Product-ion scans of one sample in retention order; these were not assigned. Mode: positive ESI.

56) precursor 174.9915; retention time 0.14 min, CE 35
84.9598  100
56.9649  73
88.0216  50
100.9910  31
86.0058  17
146.9945  17
101.9603  14
130.0321  13
133.0842  12
102.9703  11

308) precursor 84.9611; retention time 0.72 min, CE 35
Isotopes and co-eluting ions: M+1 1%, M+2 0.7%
56.9649  100
84.9599  34

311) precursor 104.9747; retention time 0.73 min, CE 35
86.9928  100
68.9823  25

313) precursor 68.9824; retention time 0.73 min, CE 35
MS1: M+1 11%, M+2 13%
57.4863  100
60.5688  91

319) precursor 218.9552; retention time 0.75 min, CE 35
162.9939  100
190.9888  84
153.0096  64
134.9991  49
84.9599  29
105.0035  5
102.9705  3
181.0044  3
86.9929  2
200.9732  2

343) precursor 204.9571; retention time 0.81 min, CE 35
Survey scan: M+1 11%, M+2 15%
90.9767  100
149.0232  5
84.9596  3

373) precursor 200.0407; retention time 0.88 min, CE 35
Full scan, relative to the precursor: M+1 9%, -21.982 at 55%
200.0406  100
62.9819  6
118.9954  5
60.0398  4
104.9608  3
125.9237  3

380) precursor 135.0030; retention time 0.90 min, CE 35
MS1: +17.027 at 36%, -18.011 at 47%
62.9818  100
56.9649  82
88.9902  45
107.0011  38
87.8992  36
102.0116  36
58.0083  32

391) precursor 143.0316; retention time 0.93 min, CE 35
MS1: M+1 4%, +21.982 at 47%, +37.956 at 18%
84.9597  100
56.9649  42
72.0808  15
102.9702  13
98.9866  10
135.0077  7
116.9970  6
100.0758  2

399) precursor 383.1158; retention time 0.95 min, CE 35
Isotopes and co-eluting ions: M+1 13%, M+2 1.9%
203.0527  100

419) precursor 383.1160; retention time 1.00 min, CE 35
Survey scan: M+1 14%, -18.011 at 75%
203.0526  100
112.0995  3
303.0228  3
164.9299  2
302.0201  2
113.1029  2

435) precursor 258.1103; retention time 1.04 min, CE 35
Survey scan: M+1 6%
104.1070  100
124.9997  25
86.0965  17
184.0730  9
258.1097  8
60.0808  5
98.9841  3
118.0861  3
112.0995  2

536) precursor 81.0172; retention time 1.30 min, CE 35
65.9936  100
81.0171  85
63.0065  17
64.0143  6
63.9978  5
64.9858  4
65.0012  4
64.9972  3

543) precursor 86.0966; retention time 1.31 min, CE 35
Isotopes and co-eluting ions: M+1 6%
86.0965  100
69.0700  5

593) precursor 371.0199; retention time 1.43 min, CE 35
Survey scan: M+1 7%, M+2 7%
197.0763  100
267.0455  45
215.0870  35
293.0249  31
337.0145  31
311.0354  19
249.0348  14
179.0659  13
223.0558  7
355.0249  7

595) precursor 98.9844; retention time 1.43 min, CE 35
98.9842  100
69.0336  1
53.0387  1
71.0493  1

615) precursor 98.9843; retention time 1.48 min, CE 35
98.9842  100
69.0336  1
71.0492  1

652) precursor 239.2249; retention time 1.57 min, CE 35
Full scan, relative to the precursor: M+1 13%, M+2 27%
102.1278  100
74.0965  2

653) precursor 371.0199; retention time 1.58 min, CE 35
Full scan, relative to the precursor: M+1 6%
197.0761  100
267.0454  36
215.0869  30
337.0145  29
293.0248  27
311.0353  19
249.0347  15
179.0656  11
355.0249  7
223.0556  7

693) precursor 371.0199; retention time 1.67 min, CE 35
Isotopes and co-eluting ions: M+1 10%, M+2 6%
197.0761  100
267.0453  44
215.0868  35
293.0247  32
337.0144  31
311.0352  18
249.0346  17
179.0656  13
355.0247  7
223.0555  7

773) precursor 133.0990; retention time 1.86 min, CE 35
87.0999  100
86.0966  28
70.0733  2

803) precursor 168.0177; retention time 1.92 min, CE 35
120.0073  100
56.9648  78
150.0912  24
84.9599  23
132.0438  22
162.8884  19
160.1974  18

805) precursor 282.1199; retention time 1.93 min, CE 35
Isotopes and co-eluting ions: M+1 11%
150.0775  100

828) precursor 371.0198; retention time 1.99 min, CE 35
197.0764  100
267.0456  42
215.0871  37
293.0250  33
337.0146  31
311.0354  18
249.0349  17
179.0658  14
222.9910  9
355.0248  7

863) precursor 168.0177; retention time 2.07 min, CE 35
56.9649  100
120.0072  86
84.9597  64
96.0445  55
117.9458  54
124.0390  49
53.0577  35
94.1029  34
84.0809  33
60.9624  33

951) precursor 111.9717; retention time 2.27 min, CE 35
77.0028  100
75.9950  77
55.0543  69
68.0497  66
111.9716  61
56.0496  47
94.0289  47
83.0604  34

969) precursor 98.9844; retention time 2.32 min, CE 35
98.9842  100
69.0335  2
80.9737  2
62.9631  1
71.0128  1
71.0492  1
53.0387  1
81.0699  1
56.0495  1

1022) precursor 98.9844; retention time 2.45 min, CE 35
98.9846  100
80.9739  2
71.0131  2
71.0495  2
62.9634  1
69.0338  1
53.0389  1
81.0702  1

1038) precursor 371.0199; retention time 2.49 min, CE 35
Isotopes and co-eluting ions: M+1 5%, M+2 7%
197.0763  100
267.0455  43
215.0870  41
293.0248  32
337.0144  32
311.0352  19
249.0347  15
179.0659  14
355.0246  7
223.0556  7

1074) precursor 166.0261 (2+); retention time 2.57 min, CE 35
175.0313  100
166.0261  80
139.0390  62
130.0336  57
120.0807  50
121.0283  26
70.0652  21
152.0282  17
98.0602  16
141.1021  15

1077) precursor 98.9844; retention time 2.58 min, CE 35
98.9846  100
80.9739  2
69.0338  2
71.0131  1
62.9634  1
71.0495  1
53.0389  1
71.0607  1
81.0702  1
55.0545  1

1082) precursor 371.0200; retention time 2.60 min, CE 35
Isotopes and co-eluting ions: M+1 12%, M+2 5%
197.0764  100
267.0456  40
337.0146  32
215.0871  32
293.0250  27
311.0354  17
249.0349  15
179.0659  11
355.0247  8
223.0557  6

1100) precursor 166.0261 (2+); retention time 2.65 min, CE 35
175.0312  100
139.0389  32
148.0441  28
120.0807  27
125.0415  12
175.5326  11
98.0601  11
152.0285  10
70.0652  10
106.0486  9

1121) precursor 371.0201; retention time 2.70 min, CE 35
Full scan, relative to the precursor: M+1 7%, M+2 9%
197.0763  100
267.0455  42
215.0870  36
293.0248  30
337.0143  27
311.0352  18
249.0347  16
179.0657  11
355.0249  7
223.0557  7

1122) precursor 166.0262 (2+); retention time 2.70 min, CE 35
166.0265  100
175.0317  91
130.0341  64
120.0811  48
139.0394  47
152.0289  29
121.0287  27
141.1025  21
116.0366  20
139.0868  20

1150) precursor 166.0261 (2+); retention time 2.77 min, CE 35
175.0312  100
166.0262  59
139.0389  44
120.0807  39
130.0337  32
141.1022  16
121.0284  15
98.0600  14
152.0284  13
162.0069  10

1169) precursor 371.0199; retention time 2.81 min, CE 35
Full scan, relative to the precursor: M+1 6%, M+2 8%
197.0762  100
267.0453  41
215.0869  35
293.0248  29
337.0143  29
311.0351  19
249.0347  14
179.0656  12
223.0556  7
355.0247  6

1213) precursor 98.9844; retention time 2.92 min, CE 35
98.9843  100
71.0493  2
62.9632  2
80.9738  2
69.0336  1
53.0387  1
70.0652  1
71.0129  1
81.0701  1
56.0496  1

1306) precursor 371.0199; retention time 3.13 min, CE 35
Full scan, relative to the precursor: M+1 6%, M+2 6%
197.0764  100
267.0455  42
215.0871  35
337.0146  33
293.0249  32
311.0355  19
249.0349  17
179.0659  14
223.0559  8
355.0250  8

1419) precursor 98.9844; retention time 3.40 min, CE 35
98.9842  100
71.0493  3
80.9738  2
53.0387  1
62.9632  1
69.0336  1
81.0701  1
71.0604  1
55.0181  1
70.0653  1

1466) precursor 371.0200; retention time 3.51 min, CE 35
197.0763  100
267.0452  42
215.0869  33
337.0144  31
293.0248  30
311.0352  16
249.0347  15
179.0658  13
355.0250  7
223.0558  6

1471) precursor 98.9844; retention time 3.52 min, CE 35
98.9842  100
71.0493  2
69.0336  2
80.9737  2
53.0387  1
62.9631  1
71.0604  1
81.0701  1
70.0653  1
57.0337  1

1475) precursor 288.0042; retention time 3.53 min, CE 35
171.9931  100
116.9872  86
143.9980  65
98.9767  61
200.0243  42
114.9716  41
100.9923  34
162.9927  29
146.0137  27
125.9875  23

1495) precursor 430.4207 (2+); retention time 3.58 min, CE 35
430.4210  100
301.9253  92
292.9199  80
366.4643  64
329.4464  59
338.4513  57
439.4259  44
130.0175  42
468.8539  42
98.9754  40

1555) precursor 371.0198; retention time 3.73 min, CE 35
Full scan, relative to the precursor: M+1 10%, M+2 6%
197.0764  100
267.0457  45
215.0871  36
337.0146  31
293.0250  28
311.0354  18
249.0349  16
179.0659  13
355.0247  8
223.0557  7

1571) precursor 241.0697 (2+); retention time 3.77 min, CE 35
84.0810  100
86.0966  55
126.0121  54
85.0888  47
227.0058  42
183.0335  42
125.0043  22
182.0257  18
161.5251  15
156.0114  14

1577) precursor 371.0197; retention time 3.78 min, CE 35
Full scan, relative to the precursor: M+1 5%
215.0870  100
197.0763  63
267.0454  51
311.0352  46
355.0247  31
285.0559  11
337.0146  10
241.0663  6
141.9979  6
223.0557  5

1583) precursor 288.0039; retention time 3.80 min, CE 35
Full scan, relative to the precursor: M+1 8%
116.9872  100
171.9931  94
143.9980  60
98.9767  47
200.0244  42
114.9715  40
100.9923  30
146.0137  29
125.9875  27
101.9637  24

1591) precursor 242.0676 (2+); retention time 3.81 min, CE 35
84.0808  100
86.0964  56
85.0886  45
229.0016  33
126.0119  33
128.0077  22
183.0334  22
185.0292  18
162.5230  13
125.0041  13

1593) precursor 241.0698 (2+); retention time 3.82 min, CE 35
84.0808  100
86.0965  52
85.0886  46
126.0119  40
183.0332  27
227.0054  21
85.0842  20
229.0013  17
125.0041  16
185.0289  14

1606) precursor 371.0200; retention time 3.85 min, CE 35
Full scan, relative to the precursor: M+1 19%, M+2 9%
197.0764  100
267.0457  42
215.0871  37
293.0250  30
337.0146  28
311.0354  19
249.0349  17
179.0659  13
355.0247  8
223.0560  7

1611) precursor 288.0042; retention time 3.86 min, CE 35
171.9931  100
116.9872  98
143.9981  61
98.9767  50
200.0245  43
114.9716  34
146.0137  31
101.9638  29
100.9923  26
125.9875  24

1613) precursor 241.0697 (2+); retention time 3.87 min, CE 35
84.0808  100
86.0964  56
126.0119  53
85.0886  46
227.0055  41
183.0333  39
125.0041  23
182.0255  18
161.5248  16
156.0112  14

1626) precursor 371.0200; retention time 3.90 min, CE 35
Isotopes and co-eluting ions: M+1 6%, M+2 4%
197.0764  100
267.0457  41
215.0871  35
337.0147  32
293.0251  30
311.0355  17
249.0350  16
179.0659  13
355.0251  8
223.0560  7

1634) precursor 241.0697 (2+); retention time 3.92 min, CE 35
84.0810  100
86.0967  54
126.0122  53
85.0888  45
183.0336  40
227.0059  39
125.0044  22
182.0258  16
184.5277  13
161.5252  13

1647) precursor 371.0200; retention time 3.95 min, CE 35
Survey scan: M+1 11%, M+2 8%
197.0762  100
267.0453  42
215.0869  34
337.0143  31
293.0247  25
311.0351  18
249.0347  17
179.0658  13
223.0557  7
355.0246  7

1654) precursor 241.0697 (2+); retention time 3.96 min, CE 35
84.0810  100
126.0122  54
86.0966  50
85.0888  45
227.0056  42
183.0334  39
125.0043  21
182.0257  16
161.5250  15
156.0113  15

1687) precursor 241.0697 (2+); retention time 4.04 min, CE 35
84.0810  100
126.0121  86
86.0966  80
210.0207  48
127.0199  42
112.0217  40
197.1106  34
85.0888  32
183.0334  29
182.0256  27

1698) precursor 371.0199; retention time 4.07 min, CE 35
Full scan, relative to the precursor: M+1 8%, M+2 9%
197.0764  100
267.0456  41
215.0871  32
337.0147  28
293.0250  27
311.0354  19
249.0349  16
179.0659  12
223.0557  6
355.0252  6

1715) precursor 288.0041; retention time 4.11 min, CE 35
171.9931  100
116.9872  98
143.9981  63
98.9767  51
200.0244  39
114.9715  36
146.0138  32
125.9876  30
100.9923  26
162.9927  23

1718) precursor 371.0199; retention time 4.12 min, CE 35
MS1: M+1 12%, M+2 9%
197.0763  100
267.0454  40
215.0870  36
293.0249  30
337.0144  27
311.0352  17
249.0347  14
179.0658  13
355.0245  7
223.0556  6

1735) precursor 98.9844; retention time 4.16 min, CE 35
98.9842  100
71.0492  2
80.9737  2
62.9632  2
71.0605  1
56.0496  1
53.0387  1
69.0336  1
81.0700  1
57.0336  1

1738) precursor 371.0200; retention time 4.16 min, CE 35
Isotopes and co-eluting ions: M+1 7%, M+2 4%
197.0763  100
267.0454  43
215.0870  39
293.0248  32
337.0144  29
249.0348  16
311.0352  16
179.0658  14
355.0247  8
223.0557  8

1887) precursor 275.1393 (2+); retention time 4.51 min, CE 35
190.0860  100
199.0912  28
126.0912  17
190.5875  17
227.0703  13
209.0598  7
229.0278  6
199.5929  5
176.5807  3
167.5754  2

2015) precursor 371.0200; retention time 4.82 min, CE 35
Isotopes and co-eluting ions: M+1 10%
197.0764  100
267.0456  44
215.0871  35
337.0146  31
293.0251  31
311.0354  20
249.0350  17
179.0659  13
223.0559  8
355.0247  7

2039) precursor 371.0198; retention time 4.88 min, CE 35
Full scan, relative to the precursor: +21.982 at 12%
197.0760  100
267.0453  43
215.0868  36
337.0143  33
293.0247  31
311.0351  18
249.0345  16
179.0656  15
355.0246  9
223.0554  7

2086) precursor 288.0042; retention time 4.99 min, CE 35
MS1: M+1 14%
116.9873  100
171.9931  99
143.9981  72
98.9767  58
200.0243  56
114.9716  44
146.0138  32
100.9923  32
101.9638  26
162.9928  26

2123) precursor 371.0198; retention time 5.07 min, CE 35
197.0763  100
267.0455  44
215.0870  36
337.0145  30
293.0249  29
311.0352  19
249.0348  16
179.0657  14
355.0248  8
223.0556  6

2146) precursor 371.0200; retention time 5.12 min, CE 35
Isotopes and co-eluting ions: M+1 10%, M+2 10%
197.0761  100
267.0454  44
215.0869  36
293.0248  31
337.0145  29
311.0352  20
249.0348  16
179.0656  14
355.0249  8
223.0556  6

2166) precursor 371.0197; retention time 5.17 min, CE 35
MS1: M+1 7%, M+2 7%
197.0763  100
267.0455  48
215.0870  36
293.0250  31
337.0146  28
311.0353  19
249.0348  16
179.0659  13
355.0246  9
223.0557  7

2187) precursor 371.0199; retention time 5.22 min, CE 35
197.0762  100
267.0453  41
215.0870  33
293.0248  31
337.0143  29
311.0352  18
249.0347  15
179.0658  13
355.0247  8
223.0556  7

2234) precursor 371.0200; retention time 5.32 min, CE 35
197.0764  100
267.0456  40
215.0871  34
293.0249  28
337.0146  27
311.0354  19
249.0348  16
179.0659  11
355.0250  8
223.0556  6

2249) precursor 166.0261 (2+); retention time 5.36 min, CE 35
120.0807  100
175.0312  23
103.0542  15
148.0441  8
139.0388  6
125.0414  3
93.0699  3
146.0468  3
98.0602  2
131.0491  2

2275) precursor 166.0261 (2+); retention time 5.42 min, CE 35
120.0807  100
175.0312  17
103.0542  14
166.0259  14
130.0336  9
139.0390  8
152.0284  4
93.0699  4
120.0196  4
124.0392  3

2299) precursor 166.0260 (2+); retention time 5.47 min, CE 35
120.0811  100
103.0546  16
175.0318  11
166.0266  10
130.0341  6
139.0393  6
96.0447  5
152.0289  3
120.0200  3
93.0703  3

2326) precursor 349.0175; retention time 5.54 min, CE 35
259.0753  100
97.9914  42
349.0175  37
305.0279  29
233.0431  26
116.0019  25
261.0379  21
215.0326  21
218.0490  20
199.0488  16

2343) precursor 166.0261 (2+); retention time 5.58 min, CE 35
120.0807  100
166.0260  16
175.0312  16
103.0542  12
139.0389  11
130.0337  10
120.0197  4
96.0444  4
98.0601  3
152.0282  3

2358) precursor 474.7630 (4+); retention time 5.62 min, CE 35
474.7630  100
613.3594  18
577.8409  17
470.5064  16
470.7573  15
594.6673  15
725.4049  14
521.2991  13
595.0015  12
471.0076  9

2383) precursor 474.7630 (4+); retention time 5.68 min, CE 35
474.7630  100
470.7570  19
613.3589  18
577.8409  18
470.5070  16
725.4044  15
595.0012  14
521.2991  13
594.6670  13
613.8605  13

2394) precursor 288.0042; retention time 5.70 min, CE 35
171.9931  100
116.9873  94
143.9981  68
98.9767  58
200.0243  53
114.9716  45
146.0137  36
125.9876  34
162.9927  25
100.9924  25

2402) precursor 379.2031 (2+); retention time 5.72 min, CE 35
116.0709  100
642.3377  42
555.3054  22
120.0811  21
203.1033  19
527.3104  18
614.3422  15
408.2365  14
643.3405  12
370.1988  9

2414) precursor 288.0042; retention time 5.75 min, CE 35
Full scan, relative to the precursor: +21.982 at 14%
171.9930  100
116.9872  92
143.9980  68
98.9767  61
114.9715  49
200.0242  49
146.0137  32
128.0032  27
125.9876  27
100.9923  26

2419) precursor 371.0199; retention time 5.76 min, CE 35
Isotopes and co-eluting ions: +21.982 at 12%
197.0763  100
267.0455  45
215.0871  38
337.0145  33
293.0249  31
311.0353  19
249.0349  17
179.0658  13
355.0247  8
223.0557  8

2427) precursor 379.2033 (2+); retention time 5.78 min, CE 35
116.0704  100
642.3350  38
555.3034  21
120.0806  20
203.1024  18
527.3085  17
614.3405  16
643.3382  13
408.2353  13
370.1975  11

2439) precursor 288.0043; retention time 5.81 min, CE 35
171.9929  100
116.9871  93
98.9766  57
143.9979  56
200.0241  46
114.9715  44
162.9924  31
100.9922  28
125.9873  28
146.0135  27

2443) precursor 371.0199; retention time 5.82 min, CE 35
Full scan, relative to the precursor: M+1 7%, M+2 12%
197.0761  100
267.0453  40
215.0868  34
293.0248  31
337.0144  30
311.0352  17
249.0346  14
179.0656  12
355.0245  7
223.0555  7

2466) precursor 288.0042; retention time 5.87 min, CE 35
171.9928  100
116.9871  91
143.9978  59
98.9766  56
200.0240  46
114.9714  45
146.0135  29
100.9921  29
162.9925  24
125.9873  24

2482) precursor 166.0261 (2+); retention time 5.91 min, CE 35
120.0807  100
175.0312  20
166.0261  19
103.0542  17
139.0388  15
130.0337  13
120.0197  7
152.0284  6
106.0040  4
88.0394  4

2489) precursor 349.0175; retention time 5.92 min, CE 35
233.0431  100
349.0175  99
305.0278  78
261.0379  57
199.0489  54
112.0996  43
159.0063  39
207.9753  29
161.9697  28
259.0222  26

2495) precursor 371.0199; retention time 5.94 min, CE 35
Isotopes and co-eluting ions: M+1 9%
197.0761  100
267.0453  39
215.0869  34
293.0248  29
337.0145  27
311.0353  17
249.0347  14
179.0656  12
223.0555  6
355.0249  6

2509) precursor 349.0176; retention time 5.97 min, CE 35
233.0430  100
349.0175  81
305.0277  73
261.0379  59
199.0487  41
112.0995  40
159.0061  37
207.9751  33
161.9695  28
218.0196  27

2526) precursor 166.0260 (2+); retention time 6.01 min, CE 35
120.0811  100
175.0318  23
166.0265  13
103.0546  13
130.0341  12
139.0394  10
120.0201  5
98.0604  4
152.0288  4
139.0869  4

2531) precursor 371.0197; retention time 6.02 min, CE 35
197.0763  100
267.0455  43
215.0870  33
293.0249  31
337.0145  28
311.0354  18
249.0348  17
179.0658  14
355.0247  7
223.0556  7

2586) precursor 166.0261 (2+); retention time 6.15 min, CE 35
120.0807  100
175.0314  23
166.0260  21
103.0543  14
139.0389  12
120.0197  9
130.0337  9
87.9936  6
70.0653  5
152.0284  5

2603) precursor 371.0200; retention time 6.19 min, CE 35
197.0763  100
267.0454  46
215.0870  40
337.0144  32
293.0248  31
311.0352  19
249.0348  16
179.0659  14
355.0247  8
223.0557  7

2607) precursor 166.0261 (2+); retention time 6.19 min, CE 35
120.0807  100
175.0312  21
166.0260  15
103.0542  13
139.0389  13
130.0338  11
87.9935  6
120.0197  6
152.0284  6
116.0362  5

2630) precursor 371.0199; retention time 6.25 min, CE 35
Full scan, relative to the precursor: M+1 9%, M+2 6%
197.0763  100
267.0454  42
215.0870  35
293.0249  30
337.0143  29
311.0351  18
249.0347  15
179.0658  13
89.0599  7
223.0556  7

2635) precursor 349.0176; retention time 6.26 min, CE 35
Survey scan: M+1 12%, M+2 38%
349.0173  100
305.0278  85
233.0431  73
261.0379  65
215.0326  59
199.0488  42
112.0997  41
187.0013  38
159.0063  36
161.9697  31

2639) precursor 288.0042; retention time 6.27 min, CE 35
171.9929  100
116.9871  94
143.9979  66
98.9766  54
200.0240  49
114.9715  42
100.9923  34
146.0136  32
162.9926  28
125.9875  26

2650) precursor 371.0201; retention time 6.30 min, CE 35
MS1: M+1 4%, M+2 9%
197.0764  100
267.0457  40
215.0871  36
293.0250  29
337.0146  28
311.0355  19
249.0349  14
179.0659  12
223.0557  7
355.0250  7

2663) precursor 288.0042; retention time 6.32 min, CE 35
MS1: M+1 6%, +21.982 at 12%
116.9871  100
171.9930  95
143.9980  65
98.9767  54
114.9715  49
200.0242  41
125.9875  29
100.9922  28
146.0137  28
101.9637  27

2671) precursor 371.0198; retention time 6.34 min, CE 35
197.0764  100
267.0456  40
215.0871  36
293.0250  31
337.0146  30
249.0350  16
311.0354  16
179.0659  11
355.0248  6
223.0556  6

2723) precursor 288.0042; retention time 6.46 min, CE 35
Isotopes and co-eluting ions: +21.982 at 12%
171.9929  100
116.9871  92
143.9979  65
98.9766  57
200.0241  46
114.9715  39
162.9926  28
101.9637  27
146.0136  26
125.9874  24

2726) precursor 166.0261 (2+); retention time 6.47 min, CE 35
120.0807  100
166.0260  22
175.0313  22
103.0542  17
130.0337  12
139.0388  11
120.0198  8
87.9935  6
152.0282  6
106.0040  5

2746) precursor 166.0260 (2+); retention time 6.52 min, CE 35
120.0807  100
175.0312  18
103.0542  16
166.0259  15
130.0336  13
120.0197  12
139.0389  10
87.9936  6
106.0042  5
93.0699  4

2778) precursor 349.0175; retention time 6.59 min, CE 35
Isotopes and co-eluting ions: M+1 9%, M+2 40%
349.0175  100
305.0280  77
233.0432  64
261.0380  57
215.0327  54
199.0489  45
112.0997  38
187.0013  36
159.0063  30
161.9697  27

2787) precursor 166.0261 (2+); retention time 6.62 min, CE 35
120.0807  100
175.0312  20
103.0542  15
166.0260  13
130.0336  12
120.0197  11
139.0388  10
87.9935  7
106.0040  7
152.0285  5

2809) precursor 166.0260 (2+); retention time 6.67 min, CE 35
120.0807  100
175.0311  32
103.0542  14
139.0387  11
106.0040  10
120.0196  9
148.0441  7
138.0303  5
139.0864  4
182.0389  4

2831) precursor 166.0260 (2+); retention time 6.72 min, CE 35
120.0810  100
124.0759  33
175.0317  20
166.0264  20
103.0545  17
139.0393  11
130.0341  11
120.0200  10
87.9938  9
93.0576  7

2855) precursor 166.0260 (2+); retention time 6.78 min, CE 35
120.0807  100
175.0313  23
166.0259  18
124.0756  17
130.0336  14
120.0197  13
103.0542  12
139.0389  9
87.9936  8
106.0041  7

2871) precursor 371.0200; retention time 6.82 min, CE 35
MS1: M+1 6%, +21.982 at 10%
197.0763  100
267.0455  40
215.0870  39
293.0249  30
337.0146  30
311.0354  18
249.0349  14
179.0658  12
355.0249  8
223.0556  7

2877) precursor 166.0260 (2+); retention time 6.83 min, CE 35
120.0807  100
175.0312  35
103.0542  18
120.0196  13
139.0388  11
106.0041  10
138.0303  8
148.0439  8
125.0414  5
146.0464  4

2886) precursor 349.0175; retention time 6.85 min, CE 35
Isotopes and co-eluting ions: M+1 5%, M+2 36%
349.0176  100
305.0280  75
233.0432  72
261.0379  53
215.0327  53
199.0488  47
112.0995  42
187.0011  39
259.0222  33
159.0063  31

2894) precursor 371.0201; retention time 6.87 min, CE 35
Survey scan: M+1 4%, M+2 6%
197.0763  100
267.0455  44
215.0870  37
337.0143  32
293.0248  31
311.0352  18
249.0347  18
179.0659  13
223.0557  8
355.0248  7

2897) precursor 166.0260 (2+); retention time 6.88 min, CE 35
120.0807  100
175.0312  26
139.0389  13
103.0543  12
120.0197  10
106.0041  9
148.0442  8
138.0303  7
182.0392  5
87.9935  5

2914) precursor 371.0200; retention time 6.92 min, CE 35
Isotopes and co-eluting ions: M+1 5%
197.0763  100
267.0454  42
215.0871  38
293.0248  29
337.0144  29
311.0352  19
249.0348  17
179.0658  13
355.0249  8
223.0557  7

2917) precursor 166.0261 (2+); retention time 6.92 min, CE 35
120.0807  100
175.0312  24
103.0542  16
120.0197  9
139.0389  8
148.0441  8
106.0040  8
138.0303  8
93.0700  3
70.0652  3

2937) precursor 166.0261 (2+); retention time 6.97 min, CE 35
120.0811  100
175.0317  20
103.0545  13
120.0201  10
106.0044  9
139.0394  7
138.0307  7
148.0446  6
84.9601  4
105.0036  4

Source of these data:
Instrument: Thermo Orbitrap ID-X tribrid
Sample: run type: pooled QC; chromatography: Reversed phase; Thermo Accucore C18 (100 2.1mm, 2.6um); material: Blood (plasma)
Project: Metabolomics of COVID patients
